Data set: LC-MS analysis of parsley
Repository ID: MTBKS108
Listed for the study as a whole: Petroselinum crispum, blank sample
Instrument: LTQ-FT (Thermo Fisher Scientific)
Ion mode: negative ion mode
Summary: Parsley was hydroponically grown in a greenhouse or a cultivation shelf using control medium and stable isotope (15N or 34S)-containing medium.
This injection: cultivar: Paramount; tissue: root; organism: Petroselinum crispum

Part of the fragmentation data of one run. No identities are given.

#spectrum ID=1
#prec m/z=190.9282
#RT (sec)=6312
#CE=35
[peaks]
146.8547 Th / 100
END

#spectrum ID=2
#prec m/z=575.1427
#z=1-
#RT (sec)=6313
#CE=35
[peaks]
431.2011 Th / 8, 445.0521 Th / 8
484.8586 Th / 17, 486.7827 Th / 30
487.7490 Th / 11, 497.2784 Th / 9
499.2486 Th / 12, 500.8715 Th / 27
501.7284 Th / 10, 515.9968 Th / 9
518.3481 Th / 12, 521.6943 Th / 8
522.7675 Th / 11, 528.7015 Th / 25
529.7027 Th / 26, 530.8387 Th / 100
531.8604 Th / 57, 532.8644 Th / 16
549.5552 Th / 13, 551.9755 Th / 8
552.8535 Th / 13, 553.5261 Th / 15
END

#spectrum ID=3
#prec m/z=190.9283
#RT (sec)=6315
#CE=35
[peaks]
146.8387 Th / 100
END

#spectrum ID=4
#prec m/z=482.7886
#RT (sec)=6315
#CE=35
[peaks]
190.9330 Th / 5, 292.9036 Th / 3
336.8969 Th / 100, 408.7668 Th / 3
416.9394 Th / 2, 437.0264 Th / 3
437.9670 Th / 7, 438.8130 Th / 14
441.0173 Th / 2, 460.4393 Th / 7
464.4274 Th / 3
END

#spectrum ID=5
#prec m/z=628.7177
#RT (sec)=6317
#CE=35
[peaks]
335.0067 Th / 4, 336.8627 Th / 20
481.8757 Th / 17, 482.6678 Th / 100
496.1396 Th / 5, 523.8024 Th / 4
538.8206 Th / 7, 542.7654 Th / 6
556.2938 Th / 5, 560.0214 Th / 6
567.4413 Th / 7, 568.4446 Th / 6
582.4777 Th / 12, 583.2034 Th / 21
584.0815 Th / 15, 584.9317 Th / 17
586.5369 Th / 7, 591.9762 Th / 5
603.1931 Th / 4, 606.6691 Th / 4
611.0175 Th / 12, 619.4322 Th / 4
END

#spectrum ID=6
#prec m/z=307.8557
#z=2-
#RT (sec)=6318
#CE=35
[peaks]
263.8248 Th / 100, 289.8559 Th / 8
END

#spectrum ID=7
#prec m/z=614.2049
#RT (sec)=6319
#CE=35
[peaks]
499.2455 Th / 19, 507.6136 Th / 11
508.7036 Th / 16, 523.6815 Th / 86
524.6915 Th / 37, 526.1628 Th / 19
526.9185 Th / 16, 539.8330 Th / 17
543.1528 Th / 17, 543.8442 Th / 14
552.8035 Th / 29, 567.8763 Th / 33
568.9197 Th / 23, 569.8993 Th / 100
570.8671 Th / 26, 582.9903 Th / 11
583.7589 Th / 18, 588.2058 Th / 11
591.3994 Th / 13, 592.1688 Th / 50
595.4720 Th / 22, 605.2736 Th / 13
END

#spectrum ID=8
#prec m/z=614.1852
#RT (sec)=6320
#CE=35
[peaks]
467.7278 Th / 36, 507.6736 Th / 32
523.7698 Th / 100, 524.8474 Th / 17
526.0200 Th / 15, 537.7415 Th / 18
539.7448 Th / 17, 551.9203 Th / 33
555.4745 Th / 26, 556.9869 Th / 11
563.5883 Th / 19, 567.8939 Th / 39
568.8172 Th / 14, 569.7025 Th / 98
570.7327 Th / 67, 583.5875 Th / 12
586.9179 Th / 11, 590.6151 Th / 48
591.4963 Th / 40, 592.2600 Th / 42
595.7462 Th / 11, 596.6025 Th / 15
END

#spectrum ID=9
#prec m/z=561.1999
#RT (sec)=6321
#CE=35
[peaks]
447.0873 Th / 12, 470.9565 Th / 24
486.5916 Th / 34, 487.6597 Th / 10
489.2166 Th / 12, 489.8680 Th / 23
498.9544 Th / 12, 514.9794 Th / 11
516.6937 Th / 100, 517.7023 Th / 46
520.8655 Th / 16, 523.4009 Th / 35
530.3688 Th / 31, 531.7702 Th / 17
533.8096 Th / 13, 536.4478 Th / 14
537.6329 Th / 13, 538.6234 Th / 15
539.6875 Th / 52, 542.6808 Th / 22
543.7404 Th / 9, 547.2938 Th / 13
END

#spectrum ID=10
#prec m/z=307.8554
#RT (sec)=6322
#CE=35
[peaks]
217.9711 Th / 2, 263.8447 Th / 100
289.8104 Th / 13
END

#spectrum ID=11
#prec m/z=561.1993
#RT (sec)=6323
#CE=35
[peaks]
415.0464 Th / 13, 416.0516 Th / 10
429.8562 Th / 12, 450.3740 Th / 9
472.8353 Th / 15, 486.8082 Th / 27
495.7704 Th / 21, 498.8635 Th / 17
514.6597 Th / 26, 516.5654 Th / 100
517.6528 Th / 46, 520.0292 Th / 11
525.1447 Th / 19, 526.0629 Th / 19
530.1353 Th / 11, 531.0129 Th / 24
533.7397 Th / 18, 534.4567 Th / 13
539.1708 Th / 22, 542.8812 Th / 45
547.2661 Th / 10, 551.4875 Th / 23
END

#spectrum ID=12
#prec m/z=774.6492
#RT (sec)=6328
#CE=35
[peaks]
482.8112 Th / 13, 628.4975 Th / 100
636.6973 Th / 4, 655.1163 Th / 5
669.6863 Th / 7, 684.8790 Th / 15
697.8177 Th / 5, 700.1824 Th / 18
704.8669 Th / 8, 715.5862 Th / 4
717.5997 Th / 7, 721.3681 Th / 4
727.7239 Th / 5, 728.6381 Th / 9
729.4318 Th / 12, 730.3240 Th / 10
730.9372 Th / 5, 731.5557 Th / 6
738.7827 Th / 8, 747.8659 Th / 8
751.4185 Th / 9, 756.5233 Th / 6
END

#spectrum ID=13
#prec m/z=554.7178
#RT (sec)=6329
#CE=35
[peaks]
408.9284 Th / 23, 463.1725 Th / 3
464.6981 Th / 4, 471.4313 Th / 4
480.6791 Th / 100, 482.6861 Th / 3
484.9036 Th / 6, 494.1984 Th / 5
498.5175 Th / 11, 508.6906 Th / 10
510.3958 Th / 27, 511.0461 Th / 15
518.0209 Th / 6, 519.0634 Th / 3
519.6644 Th / 3, 524.6274 Th / 3
528.0898 Th / 5, 531.1605 Th / 5
532.5245 Th / 6, 533.3814 Th / 7
536.7430 Th / 8, 540.8782 Th / 8
END

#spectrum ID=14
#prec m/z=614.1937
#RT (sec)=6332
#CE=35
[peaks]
507.7310 Th / 40, 523.8250 Th / 100
524.7496 Th / 17, 530.5439 Th / 39
538.5297 Th / 26, 539.7546 Th / 17
540.6122 Th / 34, 541.5089 Th / 38
567.9694 Th / 68, 569.2275 Th / 88
570.0479 Th / 68, 570.8694 Th / 33
576.4676 Th / 11, 582.6176 Th / 61
583.7430 Th / 30, 586.0281 Th / 15
586.6925 Th / 17, 587.8257 Th / 30
590.9404 Th / 73, 592.8265 Th / 11
594.8633 Th / 20, 596.0332 Th / 90
END

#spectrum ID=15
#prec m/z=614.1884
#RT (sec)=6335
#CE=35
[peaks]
279.0735 Th / 12, 467.8261 Th / 26
507.5988 Th / 15, 523.6152 Th / 87
524.5201 Th / 28, 525.7995 Th / 20
526.9036 Th / 14, 539.1124 Th / 25
539.8261 Th / 14, 540.5541 Th / 36
554.8624 Th / 22, 562.0014 Th / 27
562.6914 Th / 15, 568.5755 Th / 48
569.6777 Th / 100, 570.5506 Th / 71
578.4763 Th / 17, 582.0674 Th / 12
583.8835 Th / 58, 587.6122 Th / 24
591.2406 Th / 36, 600.2525 Th / 29
END

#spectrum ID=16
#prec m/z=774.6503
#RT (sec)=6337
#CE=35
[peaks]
555.7929 Th / 10, 628.5504 Th / 100
684.7012 Th / 31, 686.7330 Th / 17
691.7900 Th / 11, 694.7128 Th / 20
700.2750 Th / 10, 702.2006 Th / 13
712.4915 Th / 9, 728.7011 Th / 28
730.3913 Th / 50, 737.9634 Th / 10
738.7426 Th / 15, 744.4450 Th / 23
748.0686 Th / 27, 750.5164 Th / 15
751.2300 Th / 22, 752.6138 Th / 32
756.7161 Th / 14, 759.1398 Th / 9
760.5616 Th / 55, 761.1843 Th / 12
END

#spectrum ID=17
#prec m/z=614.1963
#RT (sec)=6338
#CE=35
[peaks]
468.8391 Th / 16, 507.8433 Th / 33
518.7746 Th / 20, 523.7604 Th / 69
524.5435 Th / 36, 525.5914 Th / 19
539.8150 Th / 24, 542.7866 Th / 32
548.5251 Th / 16, 551.6342 Th / 16
561.4965 Th / 45, 567.7300 Th / 25
568.9195 Th / 42, 569.8454 Th / 100
570.8100 Th / 96, 572.0538 Th / 17
577.4722 Th / 15, 578.6044 Th / 28
580.0847 Th / 45, 590.8055 Th / 37
592.2592 Th / 38, 595.7466 Th / 35
END

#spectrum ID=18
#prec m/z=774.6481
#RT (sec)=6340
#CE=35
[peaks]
626.8661 Th / 18, 628.5792 Th / 100
641.8607 Th / 18, 681.7728 Th / 19
684.8334 Th / 20, 701.3449 Th / 12
707.9564 Th / 25, 708.7148 Th / 70
712.1151 Th / 12, 727.4105 Th / 29
728.6342 Th / 56, 730.3270 Th / 39
733.4611 Th / 30, 737.0629 Th / 13
738.1927 Th / 46, 740.1251 Th / 21
741.3481 Th / 23, 746.5204 Th / 14
751.2286 Th / 48, 751.8607 Th / 22
753.8195 Th / 18, 760.5178 Th / 34
END

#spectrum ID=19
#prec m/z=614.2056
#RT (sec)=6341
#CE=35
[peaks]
507.7886 Th / 16, 523.7421 Th / 20
524.7176 Th / 14, 539.6043 Th / 16
540.8112 Th / 22, 562.2764 Th / 17
566.0779 Th / 19, 567.9608 Th / 32
568.8764 Th / 21, 569.7830 Th / 100
570.7300 Th / 50, 571.3754 Th / 22
572.7194 Th / 10, 573.6797 Th / 11
576.4327 Th / 36, 578.2771 Th / 11
590.7516 Th / 13, 592.7805 Th / 30
595.5984 Th / 31, 597.8305 Th / 14
600.8168 Th / 41, 604.8797 Th / 25
END

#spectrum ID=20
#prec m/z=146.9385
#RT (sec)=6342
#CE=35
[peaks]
102.8918 Th / 100
END

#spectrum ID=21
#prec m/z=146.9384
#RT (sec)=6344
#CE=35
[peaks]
102.8509 Th / 100
END

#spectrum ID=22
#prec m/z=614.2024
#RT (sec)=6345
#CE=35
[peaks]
466.7715 Th / 7, 467.7490 Th / 10
523.9229 Th / 36, 524.7997 Th / 7
525.8257 Th / 14, 540.6498 Th / 10
541.5178 Th / 16, 542.7685 Th / 7
554.7635 Th / 23, 566.4608 Th / 6
568.1381 Th / 17, 569.7214 Th / 100
570.8077 Th / 40, 577.1907 Th / 8
578.0411 Th / 14, 582.6094 Th / 8
583.8659 Th / 12, 586.3560 Th / 10
590.8063 Th / 11, 592.2048 Th / 13
595.7853 Th / 9, 600.4105 Th / 9
END

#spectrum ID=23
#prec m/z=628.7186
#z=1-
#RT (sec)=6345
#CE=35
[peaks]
336.9012 Th / 52, 479.1877 Th / 16
482.7928 Th / 100, 539.7048 Th / 77
555.2953 Th / 20, 557.7798 Th / 13
566.9415 Th / 12, 567.6920 Th / 14
583.4630 Th / 21, 584.7195 Th / 21
585.7415 Th / 42, 586.4030 Th / 26
594.1616 Th / 37, 598.3055 Th / 31
599.4443 Th / 14, 601.2432 Th / 21
602.6837 Th / 14, 606.1340 Th / 24
607.1807 Th / 34, 608.2579 Th / 30
611.4260 Th / 14, 616.1440 Th / 11
END

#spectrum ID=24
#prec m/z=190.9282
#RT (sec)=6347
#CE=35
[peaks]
146.8159 Th / 100
END

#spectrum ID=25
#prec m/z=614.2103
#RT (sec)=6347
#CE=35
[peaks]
467.9946 Th / 33, 469.8065 Th / 11
485.9478 Th / 18, 507.6827 Th / 12
523.7877 Th / 77, 524.7595 Th / 48
525.9014 Th / 12, 539.8828 Th / 11
557.2754 Th / 20, 561.4643 Th / 26
567.8881 Th / 12, 569.4241 Th / 100
570.4792 Th / 71, 576.4530 Th / 25
584.6269 Th / 18, 590.5245 Th / 12
591.3310 Th / 29, 592.4024 Th / 21
593.2961 Th / 21, 595.6436 Th / 36
596.4599 Th / 60, 601.0826 Th / 12
END

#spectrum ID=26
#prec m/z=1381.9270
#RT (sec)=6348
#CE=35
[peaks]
1236.3345 Th / 10, 1247.6755 Th / 100
1292.2021 Th / 19, 1293.1455 Th / 11
1307.2416 Th / 19, 1334.9908 Th / 30
1336.2063 Th / 58, 1337.0078 Th / 15
1360.8726 Th / 66
END

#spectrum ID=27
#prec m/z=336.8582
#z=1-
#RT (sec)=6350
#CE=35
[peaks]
146.9004 Th / 15, 190.9182 Th / 100
262.8485 Th / 6, 292.7880 Th / 61
315.1329 Th / 3, 319.8161 Th / 2
END

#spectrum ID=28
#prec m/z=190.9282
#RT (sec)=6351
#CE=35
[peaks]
146.8916 Th / 100
END

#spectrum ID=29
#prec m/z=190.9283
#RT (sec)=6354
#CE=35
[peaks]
146.8943 Th / 100
END

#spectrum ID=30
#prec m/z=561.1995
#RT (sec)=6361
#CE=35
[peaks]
369.6883 Th / 26, 487.8862 Th / 100
511.3863 Th / 21, 523.6672 Th / 81
538.6929 Th / 27
END
